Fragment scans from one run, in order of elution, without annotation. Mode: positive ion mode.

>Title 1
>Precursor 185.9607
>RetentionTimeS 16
    m/z (Th)        int %
-------------------------
    112.8911            5
    115.0873            4
    171.1404            6
    185.9610          100
END

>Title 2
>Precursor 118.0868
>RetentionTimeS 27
    m/z (Th)        int %
-------------------------
    108.5144           12
    118.0860          100
END

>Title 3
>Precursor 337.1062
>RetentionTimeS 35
    m/z (Th)        int %
-------------------------
     96.0119           13
     97.0271           18
    113.0019           13
    168.0652           14
    209.0110           13
    218.9877           12
    227.0645           11
    248.8439            8
    256.0809           13
    270.0886           10
    284.9183           13
    286.9878            6
    299.7805           16
    318.0813           13
    337.1021          100
END

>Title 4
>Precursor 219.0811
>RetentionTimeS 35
    m/z (Th)        int %
-------------------------
     84.0453           16
     85.0229            7
    116.0576            6
    117.0206            6
    148.0071            9
    158.0623            8
    163.0086            8
    169.9846            7
    174.9863            8
    186.0875            8
    191.0171            6
    194.9941            7
    212.9911            7
    217.1090            7
    219.0796          100
END

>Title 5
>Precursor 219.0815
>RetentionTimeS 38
    m/z (Th)        int %
-------------------------
     84.9623           11
     85.0290           14
     87.0450            8
    112.0392           11
    116.0171           13
    116.0501           13
    116.0730            7
    123.0471            9
    143.9986            8
    145.9693           10
    149.0144            9
    167.0235            9
    170.9964            8
    172.9468           14
    178.0602            5
    202.0439            9
    219.0809          100
END

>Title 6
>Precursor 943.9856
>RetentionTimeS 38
    m/z (Th)        int %
-------------------------
    136.0599            9
    291.0724           26
    307.0545            7
    338.8760            8
    342.9356            6
    343.9018            5
    428.7892            7
    450.4826           10
    546.4647           11
    559.1291            6
    571.7982            7
    573.9816            5
    585.4646            7
    603.9152            8
    640.8499            6
    681.3877            8
    704.8853            7
    711.9312            7
    712.8639            7
    777.9539           10
    778.0016            9
    801.5037            6
    848.0582            6
    913.7123            9
    921.9700            7
    940.6554            7
    940.9916            6
    943.9947          100
END

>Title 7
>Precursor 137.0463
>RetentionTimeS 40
    m/z (Th)        int %
-------------------------
    119.0352           10
    137.0464          100
END

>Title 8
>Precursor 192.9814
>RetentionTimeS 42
    m/z (Th)        int %
-------------------------
     88.0771            7
    106.0066            8
    118.9200            6
    118.9449            4
    119.0061            7
    122.9707            8
    123.9444            6
    136.9601            9
    144.9572            5
    145.9272            6
    146.0668           10
    148.9930           11
    164.9519            9
    164.9837           44
    167.1161            6
    174.0594            7
    174.9906           17
    177.0010            4
    184.1085           10
    192.9804          100
END

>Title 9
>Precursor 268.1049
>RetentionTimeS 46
    m/z (Th)        int %
-------------------------
    119.0366            5
    136.0621          100
    137.0462           65
    138.0519            4
    268.1067           51
END

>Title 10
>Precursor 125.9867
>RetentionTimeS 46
    m/z (Th)        int %
-------------------------
     84.9602          100
    101.0311            9
    102.9613           14
END

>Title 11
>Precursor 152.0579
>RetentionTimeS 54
    m/z (Th)        int %
-------------------------
     89.0609            8
     92.9493            9
    100.9891           11
    109.0790            7
    125.0603           12
    128.0259            7
    128.9867            8
    131.0029           10
    135.0294           12
    146.0317            9
    152.0542          100
END

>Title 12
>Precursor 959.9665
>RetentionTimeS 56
    m/z (Th)        int %
-------------------------
    212.9143            6
    257.9142            5
    303.7257            5
    322.9588            8
    401.4061            7
    442.4816            5
    457.1346           10
    560.2893            6
    589.7802            6
    603.9755            6
    606.1904           12
    645.4006            7
    677.9783           11
    726.8588            7
    730.1723            8
    757.7607            5
    767.8545            6
    826.9813            6
    846.9294            7
    848.6880            5
    855.3818            5
    921.9277            4
    922.0283           15
    946.4431            4
    959.9632          100
END

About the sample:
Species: Mus musculus
Mass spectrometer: maXis
Treatment: saline control
Material: fetal intestine
Study: CalTech murine model autism study
Repository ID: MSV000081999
